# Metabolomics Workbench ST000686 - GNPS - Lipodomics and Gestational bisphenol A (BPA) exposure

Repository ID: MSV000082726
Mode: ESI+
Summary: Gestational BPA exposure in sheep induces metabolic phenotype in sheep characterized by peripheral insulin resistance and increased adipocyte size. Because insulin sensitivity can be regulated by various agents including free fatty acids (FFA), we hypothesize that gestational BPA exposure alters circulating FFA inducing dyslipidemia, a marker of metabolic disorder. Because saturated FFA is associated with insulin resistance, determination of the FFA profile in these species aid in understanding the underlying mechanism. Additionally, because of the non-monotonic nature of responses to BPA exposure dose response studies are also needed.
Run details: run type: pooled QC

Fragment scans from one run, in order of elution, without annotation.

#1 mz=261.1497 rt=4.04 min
abundant: 98.975 99.979. less abundant: 140.002 140.965 141.005 158.999 159.033 160.035 178.043 201.059. low abundance: 116.988 159.996.

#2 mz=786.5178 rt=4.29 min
abundant: 786.518. less abundant: 184.072 768.555. low abundance: 59.062 88.112 396.288 465.234 617.311 645.487 768.606.

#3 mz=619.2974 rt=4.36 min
abundant: 619.297. less abundant: 589.284. low abundance: 117.009 117.016 305.090 321.241 339.250 361.160 417.217 499.880 507.166 533.226 559.959 563.227 563.244 601.479.

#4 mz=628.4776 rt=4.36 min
abundant: 177.090 628.481. less abundant: 569.357. low abundance: 104.107 119.085 133.065 133.085 146.979 415.233 415.257 487.284 593.435 611.432 611.479.

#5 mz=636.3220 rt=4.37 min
abundant: 619.296. less abundant: 589.277 636.327. low abundance: 563.235.

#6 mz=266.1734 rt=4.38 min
abundant: 149.021 150.026 266.173. low abundance: 121.026 165.005.

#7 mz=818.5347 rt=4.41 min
abundant: 184.072 635.465 759.458 800.581. low abundance: 815.903.

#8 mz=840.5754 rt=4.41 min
abundant: 840.575. less abundant: 657.506 781.501. low abundance: 184.073 635.470 822.568 837.867.

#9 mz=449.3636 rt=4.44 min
abundant: 59.061 449.361. low abundance: 57.071 121.027 123.115 149.022 191.184 414.379 431.387 431.422.

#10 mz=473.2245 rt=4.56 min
abundant: 417.160 473.222. less abundant: 147.020 361.097. low abundance: 147.116 165.030 210.992 229.002 305.034.

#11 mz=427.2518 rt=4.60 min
abundant: 427.252. less abundant: 179.001 247.062. low abundance: 88.112 123.111 164.985 180.980 194.994 196.979 197.009 261.078 263.058 265.076 279.090 317.180 329.142 375.183.

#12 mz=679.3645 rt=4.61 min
abundant: 679.367. less abundant: 59.062. low abundance: 490.462 496.473 619.296 620.464 643.305 677.199.

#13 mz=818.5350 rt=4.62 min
abundant: 818.538. less abundant: 184.073 635.468 759.462. low abundance: 678.470 718.495 718.518 800.583.

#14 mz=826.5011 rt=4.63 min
abundant: 808.581 826.504. less abundant: 184.072 637.484. low abundance: 185.076 761.475.

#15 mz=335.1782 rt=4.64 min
abundant: 271.202 335.176. less abundant: 213.162 215.143 279.112. low abundance: 57.080 159.076 159.088 185.132 223.052 243.175 249.105 269.189 271.223 283.144.

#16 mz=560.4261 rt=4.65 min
abundant: 88.112 560.422. low abundance: 315.140 361.190 383.319 473.331 542.442 543.361.

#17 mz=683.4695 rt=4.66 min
abundant: 623.318. less abundant: 510.188 511.191 567.254 622.315 643.293. low abundance: 455.128 509.183 566.250 621.310 683.461.

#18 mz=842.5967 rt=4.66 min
abundant: 842.591. less abundant: 184.072 824.581. low abundance: 524.367 783.499 806.567 824.479.

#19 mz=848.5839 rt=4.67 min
abundant: 830.569 848.578. less abundant: 184.071. low abundance: 665.505 785.476 789.496.

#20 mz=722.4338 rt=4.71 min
abundant: 621.312 722.428. less abundant: 102.128. low abundance: 509.185 565.248.

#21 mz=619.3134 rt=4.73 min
abundant: 431.140 509.188. less abundant: 295.104 453.126 507.176 563.234 565.245. low abundance: 213.067 223.053 239.049 269.127 335.188 337.152 433.151 525.903.

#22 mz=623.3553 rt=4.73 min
abundant: 510.191 511.194 567.257. less abundant: 223.052 224.056 272.210 279.115 280.119 281.121 336.182 337.185 434.159 435.162 454.128 455.131 566.253. low abundance: 215.143 216.146 225.058 271.206 273.213 335.178 398.065 399.067 433.156 453.124 509.187 621.317.

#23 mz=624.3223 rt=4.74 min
abundant: 624.321. less abundant: 511.193 512.196 568.258. low abundance: 215.143 216.146 223.052 224.055 225.057 226.060 271.207 272.209 273.212 274.216 279.114 280.118 281.120 282.124 335.177 336.181 337.184 338.187 399.069 434.158 435.161 436.164 454.126 455.129 456.133 510.191 567.255 622.314.

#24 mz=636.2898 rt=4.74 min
abundant: 455.138 621.314 624.312. less abundant: 184.073 223.051 271.205 272.206 281.113 337.162 435.164 456.134 509.158 511.190 565.250 619.296 621.272. low abundance: 119.089 224.054 224.082 274.217 279.121 526.468 580.240 581.246.

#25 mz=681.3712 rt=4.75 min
abundant: 509.186 565.249 621.312. less abundant: 223.052 271.206 279.115 335.178 453.124. low abundance: 215.143 241.195 397.062 619.312 622.339 681.372.

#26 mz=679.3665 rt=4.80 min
abundant: 679.366. less abundant: 59.063 621.312. low abundance: 335.176 453.123 509.185 565.248 581.244 637.306 643.294.

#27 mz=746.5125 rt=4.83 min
abundant: 746.521. less abundant: 184.072 383.259. low abundance: 125.109 126.107 131.082 133.101 159.118 169.102 185.138 267.210 282.280 357.243 359.255 364.262 388.262 390.272 506.263 541.443 563.427 605.491 605.553 644.303 645.304 686.400 687.391 687.463 728.506 728.539.

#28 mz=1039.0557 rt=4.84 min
abundant: 728.914 729.416 1039.066. less abundant: 478.332. low abundance: 341.177 359.190 418.759 419.354 479.333 643.294 979.268 979.452 979.509 980.499.

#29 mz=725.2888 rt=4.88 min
abundant: 643.294 725.297. less abundant: 684.236.

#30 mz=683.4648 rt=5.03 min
abundant: 623.318 683.465. less abundant: 643.296. low abundance: 59.062 455.132 500.444 509.188 510.184 511.193 566.249 567.254 622.313 623.233 623.369 623.430 624.438 681.249.
